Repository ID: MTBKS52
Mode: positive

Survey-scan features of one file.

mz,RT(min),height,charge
1082.584,11.63,3.9e1,-
115.968,11.63,2.9e1,-
617.247,11.64,3.9e1,-
512.260,11.64,3.5e1,-
309.214,11.64,3.2e1,-
140.982,11.64,1.7e1,-
541.816,11.64,1.5e1,-
573.242,11.64,3.6e1,-
522.299,11.64,3.4e1,-
610.291,11.64,2.5e1,-
505.251,11.65,3.1e1,-
613.876,11.65,9.1e0,-
638.389,11.66,1.4e1,-
469.241,11.68,9.9e1,-
141.964,11.68,5.4e1,-
143.966,11.68,3.0e1,-
413.222,11.68,1.3e1,-
677.380,11.69,1.2e2,1
333.250,11.69,1.2e2,-
469.230,11.69,9.4e1,-
672.431,11.69,4.4e1,-
111.523,11.69,3.1e1,-
637.390,11.69,2.8e1,-
100.012,11.69,1.2e1,-
333.239,11.70,8.5e1,-
488.257,11.70,5.1e1,-
143.959,11.71,2.3e1,-
533.231,11.71,7.1e0,-
529.253,11.72,1.1e2,-
507.276,11.72,1.0e2,-
331.292,11.72,4.9e1,-
529.263,11.73,1.1e2,-
350.152,11.74,2.0e1,-
113.022,11.74,1.4e1,-
101.508,11.74,1.0e1,-
243.894,11.74,9.3e0,-
280.243,11.75,5.8e1,-
145.957,11.75,1.2e1,-
140.951,11.75,6.2e0,-
184.988,11.76,4.3e1,-
125.972,11.78,1.0e1,-
124.959,11.78,7.1e0,-
167.988,11.78,5.1e0,-
186.976,11.80,3.6e1,-
113.014,11.80,2.7e1,-
156.998,11.80,1.1e1,-
633.217,11.80,5.6e1,-
537.304,11.80,2.1e1,-
601.275,11.81,5.7e1,-
100.508,11.81,4.6e1,-
353.281,11.81,4.3e1,1
101.071,11.81,1.6e1,-
137.967,11.81,1.1e1,-
580.294,11.82,6.7e1,-
151.972,11.82,5.1e0,-
113.967,11.83,5.4e1,-
109.521,11.83,4.1e0,-
496.351,11.86,1.1e2,-
149.993,11.86,1.1e1,-
158.967,11.87,7.5e1,-
245.866,11.87,9.1e0,-
523.288,11.88,3.9e1,-
113.021,11.88,2.3e1,-
143.962,11.89,2.9e1,-
496.343,11.90,1.0e2,1
110.019,11.90,4.5e1,-
620.299,11.91,4.4e1,-
654.215,11.91,1.9e1,-
140.954,11.92,1.5e1,-
158.970,11.93,6.2e1,-
112.523,11.93,2.6e1,-
100.014,11.93,1.2e1,-
126.982,11.94,6.1e0,-
125.993,11.94,5.1e0,-
184.992,11.95,5.4e1,-
115.969,11.95,3.4e1,-
113.018,11.95,2.5e1,-
130.972,11.96,3.0e1,-
327.272,11.96,2.9e1,-
156.981,11.96,1.6e1,-
572.449,11.97,1.2e2,-
139.993,11.97,5.9e1,-
100.010,11.97,1.4e1,-
261.219,11.97,9.1e0,-
674.462,11.97,4.1e0,-
529.415,11.98,7.3e1,-
616.477,11.98,4.9e1,-
128.955,11.98,2.9e1,-
306.288,11.98,2.7e1,-
159.963,11.98,1.2e1,-
108.025,11.98,1.0e1,-
114.077,11.99,1.5e1,-
511.390,12.00,4.5e1,-
111.522,12.00,3.3e1,-
125.965,12.00,1.2e1,-
653.252,12.00,1.1e1,-
101.068,12.00,1.0e1,-
114.022,12.00,8.1e0,-
533.380,12.01,1.2e2,-
498.408,12.01,9.6e1,-
100.511,12.01,4.3e1,-
327.255,12.01,3.3e1,-
112.969,12.01,1.5e1,-
577.394,12.02,6.5e1,-
114.974,12.02,1.0e1,-
158.965,12.02,5.6e1,-
126.970,12.02,1.3e1,-
637.397,12.02,9.1e0,-
366.332,12.03,1.3e2,-
322.300,12.03,4.7e1,-
556.438,12.03,7.1e0,-
677.388,12.04,8.9e1,-
459.334,12.04,8.6e1,-
158.968,12.04,6.8e1,-
314.253,12.04,6.6e1,-
703.401,12.04,5.8e1,-
102.508,12.04,8.1e0,-
677.376,12.05,9.5e1,-
331.289,12.05,6.0e1,-
110.021,12.05,4.4e1,-
698.441,12.05,2.9e1,-
485.395,12.06,1.1e2,-
314.244,12.06,7.4e1,-
141.992,12.06,3.2e1,-
128.948,12.06,2.9e1,-
491.151,12.06,1.9e1,-
261.227,12.07,6.6e1,-
447.312,12.07,2.7e1,-
410.350,12.08,1.3e2,1
446.322,12.08,1.0e2,-
261.231,12.08,6.6e1,-
425.373,12.08,1.3e1,-
442.395,12.08,2.7e1,-
113.014,12.09,2.3e1,-
125.974,12.09,1.1e1,-
115.972,12.10,2.5e1,-
117.970,12.10,9.5e0,-
352.309,12.11,6.8e1,-
393.327,12.12,5.9e1,-
182.984,12.12,4.5e1,-
529.236,12.12,2.4e1,-
460.332,12.12,2.4e1,-
486.155,12.12,1.3e1,-
436.294,12.13,6.5e1,-
137.972,12.13,1.8e1,-
278.191,12.13,2.2e1,-
111.980,12.13,1.9e1,-
253.059,12.13,1.2e1,-
196.001,12.13,1.1e1,-
203.121,12.14,1.2e1,-
349.297,12.15,8.2e1,-
112.513,12.17,1.5e1,-
151.991,12.17,8.1e0,-
518.325,12.18,8.5e1,-
158.970,12.18,5.5e1,-
125.958,12.18,1.0e1,-
115.970,12.19,2.6e1,-
532.390,12.19,5.7e1,-
282.905,12.19,1.0e1,-
100.958,12.19,6.1e0,-
154.975,12.20,3.3e1,-
139.992,12.21,7.8e1,-
539.338,12.21,3.8e1,-
142.994,12.21,2.3e1,-
427.306,12.21,1.9e1,-
493.322,12.22,5.7e1,-
488.367,12.22,5.4e1,-
143.965,12.22,4.2e1,-
493.314,12.23,5.8e1,-
149.947,12.23,1.3e1,-
337.280,12.24,5.1e1,-
110.021,12.24,4.3e1,-
537.353,12.24,4.0e1,-
523.367,12.24,1.1e2,-
327.260,12.24,8.3e1,-
494.298,12.24,2.5e1,-
113.022,12.24,2.0e1,-
263.242,12.25,3.3e1,-
355.281,12.25,2.8e1,-
126.969,12.26,1.6e1,-
114.078,12.26,7.8e0,-
449.296,12.27,6.8e1,-
186.971,12.27,4.1e1,-
494.309,12.27,2.2e1,-
165.987,12.27,2.1e1,-
305.286,12.27,2.0e1,-
144.991,12.27,1.2e1,-
151.991,12.27,8.1e0,-
410.362,12.28,2.5e1,-
183.982,12.29,8.5e0,-
137.964,12.30,1.8e1,-
114.020,12.30,9.5e0,-
159.977,12.30,8.8e0,-
184.995,12.30,5.1e1,-
169.991,12.30,1.3e1,-
114.084,12.31,8.8e0,-
182.971,12.32,5.3e1,-
113.019,12.32,2.3e1,-
111.519,12.33,3.7e1,-
158.966,12.34,6.3e1,-
112.515,12.34,2.4e1,-
704.396,12.34,2.2e1,-
138.970,12.34,1.0e1,-
269.165,12.34,4.2e0,-
703.404,12.35,5.4e1,-
115.983,12.35,1.2e1,-
140.954,12.35,2.1e1,-
339.274,12.35,1.3e1,-
223.998,12.36,3.4e1,-
130.972,12.36,2.1e1,-
113.968,12.37,5.1e1,-
223.994,12.37,3.3e1,-
100.010,12.38,1.7e1,-
153.971,12.38,1.2e1,-
101.503,12.38,9.1e0,-
115.969,12.39,3.9e1,-
337.282,12.39,1.1e1,-
105.964,12.39,5.1e0,-
158.969,12.40,6.2e1,-
110.521,12.40,1.1e1,-
112.958,12.41,1.3e1,-
556.437,12.42,3.4e1,-
111.524,12.43,5.0e1,-
184.991,12.43,4.6e1,-
110.019,12.44,4.3e1,-
165.994,12.44,3.0e1,-
605.415,12.44,1.3e1,-
270.222,12.44,6.1e0,-
699.469,12.44,6.1e0,-
304.904,12.44,3.0e0,-
143.964,12.45,6.0e1,-
241.890,12.45,2.2e1,-
489.159,12.45,8.1e0,-
579.303,12.46,9.5e1,-
102.509,12.46,7.3e0,-
131.546,12.46,5.1e0,-
335.262,12.46,3.8e1,-
113.017,12.46,2.6e1,-
480.320,12.47,8.1e1,-
139.994,12.47,7.7e1,-
653.201,12.48,1.1e1,-
356.300,12.48,7.6e0,-
141.965,12.49,7.1e1,-
556.462,12.49,4.3e1,-
597.338,12.49,2.6e1,-
101.071,12.49,1.4e1,-
129.041,12.49,5.1e0,-
153.011,12.49,3.0e0,-
147.973,12.50,5.1e0,-
335.268,12.52,3.0e1,-
144.989,12.52,1.3e1,-
102.087,12.52,6.1e0,-
140.994,12.52,3.5e1,-
279.169,12.52,1.7e1,-
512.428,12.53,7.7e1,-
182.973,12.54,6.1e1,-
556.449,12.55,4.7e1,-
523.367,12.56,9.9e1,-
101.966,12.56,7.1e0,-
146.983,12.56,5.1e0,-
165.984,12.57,2.3e1,-
128.952,12.57,2.2e1,-
495.392,12.57,2.1e1,-
112.521,12.57,2.7e1,-
144.987,12.57,1.8e1,-
518.387,12.58,3.8e1,-
469.395,12.58,1.9e1,-
101.070,12.58,1.7e1,-
108.968,12.58,1.0e1,-
100.011,12.59,1.8e1,-
126.974,12.59,1.1e1,-
101.509,12.59,9.1e0,-
110.946,12.60,3.0e0,-
138.976,12.61,2.0e1,-
100.970,12.61,6.1e0,-
149.029,12.62,3.8e1,-
141.000,12.63,3.7e1,-
455.231,12.63,1.4e1,-
108.019,12.63,6.1e0,-
165.993,12.63,3.2e1,-
113.019,12.63,3.1e1,-
163.994,12.63,1.3e1,-
114.079,12.64,1.0e1,-
101.089,12.64,1.0e1,-
372.270,12.64,5.1e0,-
246.885,12.64,5.1e0,-
517.375,12.65,7.0e1,-
100.509,12.65,5.6e1,-
141.958,12.65,4.2e1,-
410.382,12.65,5.1e0,-
139.993,12.66,8.4e1,-
114.019,12.66,4.9e0,-
172.954,12.66,3.0e0,-
473.349,12.67,1.3e2,-
451.379,12.67,3.3e1,-
151.984,12.67,7.1e0,-
282.908,12.67,7.1e0,-
140.996,12.68,3.8e1,-
126.968,12.68,2.2e1,-
184.992,12.68,6.8e1,-
108.963,12.68,1.1e1,-
110.018,12.70,4.1e1,-
115.970,12.70,3.8e1,-
145.960,12.70,2.7e1,-
125.972,12.70,2.1e1,-
156.988,12.70,1.2e1,-
159.970,12.70,1.1e1,-
518.367,12.71,1.6e1,-
138.964,12.71,8.3e0,-
112.520,12.73,2.9e1,-
183.963,12.73,8.4e0,-
158.966,12.73,4.9e1,-
113.963,12.73,3.8e1,-
588.365,12.73,2.9e1,-
142.990,12.74,1.6e1,-
111.899,12.75,4.1e0,-
153.123,12.75,3.0e0,-
408.331,12.76,1.6e1,-
156.985,12.76,1.6e1,-
117.954,12.76,8.6e0,-
407.339,12.77,5.9e1,-
102.033,12.78,7.8e0,-
140.953,12.79,2.1e1,-
340.344,12.79,8.1e0,-
341.278,12.79,1.7e1,-
101.002,12.79,4.1e0,-
119.963,12.79,4.1e0,-
184.988,12.80,5.8e1,-
112.965,12.81,9.6e0,-
241.906,12.82,1.8e1,-
140.999,12.83,4.3e1,-
156.995,12.83,1.5e1,-
139.991,12.84,8.6e1,-
142.998,12.84,1.7e1,-
284.902,12.84,1.2e1,-
112.080,12.84,7.1e0,-
112.515,12.84,2.9e1,-
149.955,12.84,1.4e1,-
114.072,12.84,1.0e1,-
102.029,12.84,7.1e0,-
658.503,12.85,1.2e1,-
385.300,12.86,1.3e2,-
111.522,12.86,5.3e1,-
143.959,12.87,3.9e1,-
128.956,12.87,2.9e1,-
133.934,12.87,6.1e0,-
650.428,12.88,5.1e0,-
158.972,12.89,4.6e1,-
140.956,12.89,2.0e1,-
101.965,12.89,6.1e0,-
110.019,12.90,3.9e1,-
100.511,12.90,6.6e1,-
115.966,12.90,3.6e1,-
171.998,12.90,6.1e0,-
111.525,12.91,5.0e1,-
100.013,12.91,1.7e1,-
142.997,12.92,1.9e1,-
165.991,12.93,3.1e1,-
363.313,12.94,4.2e1,-
110.022,12.94,3.7e1,-
178.992,12.94,1.4e1,-
473.345,12.95,5.4e1,-
137.968,12.95,3.0e1,-
149.943,12.95,1.0e1,-
143.965,12.95,5.4e1,-
113.968,12.95,3.9e1,-
155.971,12.95,6.1e0,-
429.329,12.96,8.3e1,-
341.272,12.96,6.7e1,-
386.298,12.96,3.7e1,-
114.013,12.96,1.2e1,-
813.471,12.97,1.7e1,-
431.327,12.98,8.1e0,-
897.506,12.99,4.8e1,-
108.018,13.00,8.1e0,-
115.970,13.01,3.6e1,-
856.575,13.01,5.1e0,-
466.729,13.01,2.5e1,-
727.459,13.01,8.1e0,-
184.991,13.02,8.2e1,-
337.277,13.02,1.5e1,-
101.010,13.02,1.4e1,-
615.456,13.02,8.1e0,-
124.968,13.03,9.1e0,-
154.978,13.04,3.9e1,-
108.976,13.04,8.3e0,-
527.420,13.04,7.1e0,-
341.276,13.05,9.3e1,-
429.324,13.05,6.8e1,-
223.996,13.05,4.1e1,-
124.963,13.05,2.1e1,-
892.587,13.06,2.3e1,-
269.178,13.06,7.1e0,-
550.416,13.06,5.2e1,-
693.472,13.06,4.7e1,-
890.559,13.07,1.2e2,-
271.091,13.07,3.0e1,-
926.440,13.07,2.5e1,-
829.460,13.07,1.9e1,-
466.226,13.08,5.7e1,-
